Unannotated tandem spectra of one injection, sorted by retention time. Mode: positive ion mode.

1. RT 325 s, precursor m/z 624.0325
622.0288/100
540.0059/12
477.9885/6
558.0150/5
475.9916/4
624.0311/3
455.9866/3
393.9705/3
413.9751/2
415.9700/2

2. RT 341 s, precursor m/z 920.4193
789.9863/100
677.9697/55
860.4056/54
371.1617/50
565.9585/41
321.9244/39
453.9492/36
920.4251/28

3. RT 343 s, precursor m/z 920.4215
789.9875/100
677.9705/54
920.4321/41
565.9588/40
453.9487/32
433.2304/28
321.9240/26

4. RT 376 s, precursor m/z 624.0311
622.0289/100
540.0059/15
558.0158/6
477.9896/6
393.9711/4
475.9929/4
455.9859/3
624.0334/3
331.9546/2
415.9735/2
413.9758/2

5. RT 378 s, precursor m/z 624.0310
622.0292/100
540.0045/14
477.9882/7
558.0148/6
393.9710/5
475.9928/4
455.9866/4
624.0311/3
413.9794/2
331.9540/2
415.9700/2
541.0059/2

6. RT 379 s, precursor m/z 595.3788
595.3795/100
299.1497/5

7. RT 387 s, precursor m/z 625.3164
622.0281/100
623.0320/31
540.0067/14
477.9894/10
558.0121/8
393.9707/6
413.9742/6
541.0088/5
191.1076/5
475.9947/4
455.9871/4
351.9617/3
331.9540/3
625.3144/3
415.9715/3
186.9635/3
251.1275/2
290.9285/2
478.9868/2
309.9468/2
394.9715/2

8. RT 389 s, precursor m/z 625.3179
622.0282/100
623.0287/26
540.0042/12
191.1076/9
393.9673/6
477.9849/5
455.9866/4
541.0051/4
413.9750/4
251.1281/4
475.9922/4
558.0146/4
331.9539/4
625.3149/3
415.9728/3
289.9463/2
352.9479/2

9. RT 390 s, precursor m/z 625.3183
622.0277/100
623.0308/31
540.0042/16
477.9869/7
558.0162/5
393.9696/4
541.0074/4
331.9524/3
191.1082/3
413.9780/3
455.9872/3
478.9937/3
559.0166/3
475.9919/3
251.1274/3
351.9594/2
415.9715/2
287.9467/2
625.3185/2
290.9277/2
352.9445/2
353.9539/2

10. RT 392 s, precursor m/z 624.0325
622.0289/100
540.0045/15
477.9881/5
558.0157/5
393.9700/4
475.9910/3
455.9875/3
624.0334/3
331.9551/3
413.9767/2
415.9718/2
541.0090/2

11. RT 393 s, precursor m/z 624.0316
622.0295/100
540.0047/12
477.9872/5
558.0150/5
393.9690/4
455.9875/3
475.9919/3
331.9533/2
415.9715/2
541.0090/2
624.0326/2

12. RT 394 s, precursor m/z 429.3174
429.3179/100
311.2934/15
312.2982/7
314.2779/2
112.9997/1

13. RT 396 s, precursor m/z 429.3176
429.3180/100
311.2934/22
312.2953/4

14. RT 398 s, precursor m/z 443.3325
443.3333/100
313.2744/11
279.1551/6
314.2748/5
194.1212/5

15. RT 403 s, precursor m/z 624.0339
622.0285/100
540.0046/13
477.9881/7
558.0152/5
475.9919/3
393.9708/3
455.9859/3
415.9731/3
624.0338/3
413.9748/2

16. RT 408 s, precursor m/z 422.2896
250.1447/100
422.2885/52
251.1476/25
310.1637/17
209.1173/14
208.1358/14
147.1193/10
313.2747/6
163.1125/5
121.1017/5
185.0853/5

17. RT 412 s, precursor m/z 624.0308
622.0291/100
540.0053/13
477.9887/4
393.9689/4
558.0162/3
455.9881/3
475.9909/3
413.9754/2
624.0304/2
541.0049/2

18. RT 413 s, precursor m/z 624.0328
622.0282/100
540.0054/12
477.9882/6
558.0162/6
393.9714/4
475.9930/3
455.9880/3
331.9534/3
541.0074/2
624.0305/2
415.9706/2

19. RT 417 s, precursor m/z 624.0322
622.0287/100
540.0058/11
477.9877/5
558.0150/4
475.9921/3
393.9695/3
413.9782/3
455.9863/3
624.0306/3
331.9525/2

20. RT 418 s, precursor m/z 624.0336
622.0286/100
540.0056/11
477.9897/6
558.0165/5
475.9931/4
393.9691/3
455.9884/3
624.0330/3
413.9753/3

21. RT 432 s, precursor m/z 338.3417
224.1289/100
336.2537/91
225.1314/16
195.0897/5
152.1099/2

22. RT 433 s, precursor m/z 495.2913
495.2909/100
167.0704/30
185.0806/24
493.2740/16
183.0673/16
435.2717/14
139.0758/11
383.1689/9
227.0928/8
186.0892/8
381.1534/7
353.2681/6
376.1859/6
121.0703/6

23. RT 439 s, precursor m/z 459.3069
459.3076/100
457.3491/69

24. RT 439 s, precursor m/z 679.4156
679.4163/100
219.1781/3
267.1214/2
323.1884/2
337.1714/2

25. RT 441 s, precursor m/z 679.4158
679.4155/100
267.1205/4
337.1701/3
219.1732/3
324.1866/3
621.3523/3
205.1194/2
401.2254/2

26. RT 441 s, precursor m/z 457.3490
457.3483/100
259.2424/3

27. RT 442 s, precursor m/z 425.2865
425.2864/100

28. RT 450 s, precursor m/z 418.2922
418.2916/100
306.1692/16
416.2717/10
183.0643/6
307.1730/5

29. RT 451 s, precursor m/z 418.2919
418.2919/100
306.1658/11
307.1656/5
416.2728/3

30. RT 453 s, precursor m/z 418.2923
418.2924/100
306.1674/19
304.1522/3
416.2785/3
252.1206/2
234.1159/2

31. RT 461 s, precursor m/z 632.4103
632.4108/100
460.2659/29
572.3893/23
520.2849/20
573.3904/12
630.4007/11
461.2704/10
348.1421/7
387.1564/7
576.3838/7
629.4142/6
506.3494/6
308.1438/6
574.3945/5
518.2713/5
290.1367/5
216.1442/4

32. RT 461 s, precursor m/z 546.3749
546.3740/100
434.2487/28
378.2263/18
276.1615/11
258.1487/8
435.2460/7
438.2527/5
432.2401/5
235.1376/5
304.1153/5

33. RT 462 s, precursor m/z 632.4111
632.4108/100
460.2651/24
572.3925/24
520.2832/21
348.1417/8
630.4053/8
461.2684/7
573.3992/6
521.2910/4
251.0936/4
462.2677/4
308.1471/4
135.1191/3
574.3980/3

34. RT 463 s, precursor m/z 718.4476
718.4460/100
658.4258/50
546.3010/33
659.4261/26
486.2811/17
606.3184/15
598.4028/15
547.3104/13
288.1599/11
374.1572/10
434.1765/9
334.1582/9
716.4377/9
656.4122/9
487.2800/6
660.4265/6
306.1678/6
599.4132/5

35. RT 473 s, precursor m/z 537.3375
537.3381/100
236.1310/21
535.3241/20
296.1471/19
254.1386/15
425.2080/10
213.0753/10
477.3138/10
366.2640/8
278.1334/7
314.1571/7
237.1272/7
272.1570/7
209.1209/6
191.1042/6
424.2000/6
367.2692/5

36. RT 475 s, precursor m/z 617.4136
557.3893/100
617.4102/98
540.0026/96
269.1487/80
558.0113/80
223.1429/62
455.9912/53
477.9868/53
475.9925/50
239.0944/49
311.1606/36
445.2615/35
558.3965/34

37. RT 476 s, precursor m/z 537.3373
537.3370/100
236.1286/27
535.3225/23
254.1410/20
213.0763/17
477.3167/13
149.0620/12
191.1090/11
423.1942/10
195.0665/9
167.0717/8
475.2958/8
211.0608/8
425.2144/8
421.2526/7
269.1403/7
214.0810/7
208.1355/6
255.1424/6
196.0718/6
296.1496/6
278.1405/5

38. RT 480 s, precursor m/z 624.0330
622.0286/100
540.0043/12
477.9892/5
558.0161/5
393.9696/3
475.9924/3
455.9856/3
415.9703/2
624.0343/2

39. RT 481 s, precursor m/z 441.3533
441.3537/100
167.0358/8

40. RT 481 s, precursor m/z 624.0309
622.0284/100
540.0059/12
477.9900/5
558.0148/4
455.9863/3
413.9775/3
624.0325/3
393.9695/3
475.9920/3
331.9551/2
351.9600/2

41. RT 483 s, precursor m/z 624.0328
622.0289/100
540.0057/14
477.9872/6
558.0142/5
393.9691/4
475.9928/3
455.9870/3
624.0312/3
541.0081/2
413.9769/2

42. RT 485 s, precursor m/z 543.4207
543.4222/100
482.3839/18
370.2572/16
258.1346/15
156.0635/15
183.0668/9
240.1926/7
483.3880/7
371.2627/7
225.0754/5
240.1191/5
166.1217/4
432.2408/4
174.0797/4
185.0814/3

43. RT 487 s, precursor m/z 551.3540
551.3539/100
185.0822/43
167.0712/36
491.3324/26
139.0757/19
379.2097/18
549.3386/14
439.2305/10
492.3328/9
183.0655/9
437.2161/7
186.0829/7
380.2097/5
121.0648/5
140.0788/3
376.1862/3
440.2310/3
267.0876/3
168.0739/3
319.1842/3
305.1715/3
297.2054/2

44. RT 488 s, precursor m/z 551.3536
551.3534/100
185.0811/42
167.0711/32
139.0760/25
491.3325/21
549.3375/19
439.2286/13
379.2083/10
437.2135/7
440.2351/7
186.0815/6
492.3321/6
149.0632/6
183.0659/5
121.0678/5
325.0889/5
267.0825/5
438.2136/4
489.3235/4
493.3231/4
380.2082/3
207.0629/3

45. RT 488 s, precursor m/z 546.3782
546.3730/100
185.0817/23
434.2507/16
183.0647/11
544.3600/10
544.4258/8
490.3148/7
209.0780/7
543.4214/6
437.2107/6
167.0703/6
377.1891/6
139.0775/6
435.2550/5
165.0553/5
489.3238/5
186.0848/5
245.1038/5
432.2388/5
433.2355/4

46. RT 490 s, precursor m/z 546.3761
546.3747/100
434.2507/27
183.0656/23
544.3589/19
165.0551/8
489.3199/8
377.1940/6
209.0799/6
432.2343/5
121.0684/5
184.0706/4
201.0760/4
437.2208/4
225.0801/4
243.0885/4
137.0608/4
543.4179/3
227.0898/3
490.3197/3
265.0727/3
433.2374/3
185.0819/3

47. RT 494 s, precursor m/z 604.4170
547.2693/100
548.2715/23
461.2306/11
460.2243/8
579.2946/6
459.2163/5
447.2192/4
487.2445/4
505.2194/4
575.2616/4
604.4144/4
519.2399/4
473.2323/4
578.2477/4
462.2373/3
433.2379/3
446.2068/3
492.2499/2
474.2340/2
503.3357/2
576.2672/2

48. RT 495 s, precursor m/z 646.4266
646.4265/100
280.1537/33
586.4022/31
234.1494/23
534.2996/16
262.1417/14
474.2791/11
207.1388/10
587.4068/8
281.1535/7
241.1057/7
475.2810/6
644.4197/6
422.1758/5
362.1605/5
535.3073/4
235.1521/4
391.2094/4
588.4125/4
299.1689/3
302.1368/3

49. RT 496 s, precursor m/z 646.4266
646.4263/100
586.4061/24
234.1499/21
280.1552/18
474.2799/15
534.3000/14
262.1431/7
207.1376/7
587.4088/7
362.1559/6
644.4067/6
475.2862/5
216.0980/5
235.1487/5
391.2071/4
281.1584/4
535.2981/4
414.2637/3
403.2534/3
263.1490/3
188.1397/3
322.1639/3

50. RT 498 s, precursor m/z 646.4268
646.4252/100
644.4092/29
586.4048/26
234.1483/23
223.0955/21
474.2797/19
262.1436/18
280.1552/17
584.3876/14
587.4042/14
534.3026/13
532.2876/11
278.1396/11
472.2638/10
207.1378/8
216.1374/7
526.3868/7
585.3916/6
235.1519/6
414.2593/5
475.2802/5
260.1260/5

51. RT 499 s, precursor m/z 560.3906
560.3900/100
558.3751/39
446.2500/30
448.2635/25
500.3687/17
236.1281/16
388.2445/11
334.1261/9
447.2533/8
208.1322/7
501.3690/7
449.2688/7
254.1398/6
197.0808/6
181.1239/6
234.1126/5
190.1206/5
336.1411/4
232.1304/4
305.1723/4
451.2313/4
199.0965/3

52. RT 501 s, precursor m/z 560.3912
560.3904/100
500.3695/24
236.1285/21
388.2453/17
254.1382/13
448.2662/12
558.3746/9
501.3738/9
197.0816/8
190.1237/8
389.2479/6
305.1716/5
208.1343/5
449.2702/4
234.1123/4
303.1559/3
237.1320/3
252.1221/3
218.1180/3
386.2289/3
446.2484/3
498.3546/3

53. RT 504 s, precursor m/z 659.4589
659.4587/100
547.3321/28
599.4347/28
269.1512/18
417.2714/13
223.1445/12
353.2095/12
381.2719/10
333.1400/10
600.4395/9
465.3327/9
334.1288/9
548.3391/8
335.2700/7
466.3362/7
445.2698/6
487.3143/6
270.1564/6
577.4580/6
446.2524/6
435.2102/5
354.2104/5

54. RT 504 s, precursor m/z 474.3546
474.3545/100
362.2302/19
363.2316/5
197.0801/3
250.1071/2

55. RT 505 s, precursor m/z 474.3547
474.3541/100
362.2299/21
363.2357/7
250.1069/2
137.0612/2
472.3316/1

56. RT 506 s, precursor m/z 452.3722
413.2659/100
210.1133/24
301.1417/23
414.2686/23
150.0922/7
182.1164/7
189.0158/6
302.1451/6
155.1060/5
136.1138/5
164.1086/5
192.0982/3
228.1228/3
211.1168/3
190.0862/3
415.2650/2
171.0073/2

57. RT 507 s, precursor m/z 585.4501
585.4496/100
335.2585/20
135.1177/20
567.4390/19
159.1175/19
307.2258/17
149.1333/15
215.1806/15
336.2607/13
109.1026/13
161.1330/13
233.1904/13
173.1323/13
493.4000/12
147.1173/12
175.1482/12
261.2219/12
133.1016/11
137.1343/11
145.1027/10
131.0862/10
189.1632/10

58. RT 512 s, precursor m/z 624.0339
622.0284/100
540.0054/12
477.9885/6
558.0150/4
475.9919/3
393.9709/3
455.9858/3
624.0325/2
415.9705/2

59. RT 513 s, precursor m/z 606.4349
276.1592/100
606.4324/59
258.1491/56
336.1784/53
322.1656/45
217.1232/37
434.2891/32
235.1366/30
364.1736/26
277.1653/23
494.3058/21
190.1234/16
337.1817/13
435.2927/13
259.1526/13
234.1505/12
189.1280/12
172.1119/10
248.1287/10
495.3128/10
304.1531/10
236.1338/9

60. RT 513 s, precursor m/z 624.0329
622.0289/100
540.0051/12
477.9889/5
393.9697/5
558.0142/4
475.9912/3
455.9880/3
624.0331/2
413.9756/2
331.9527/2

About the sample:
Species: Solanum lycopersicum
Instrument: maXis
Sample: method: maXis QTOF, C18, positive mode; material: petiole
Dataset: 3D Nightshade MaXis
MassIVE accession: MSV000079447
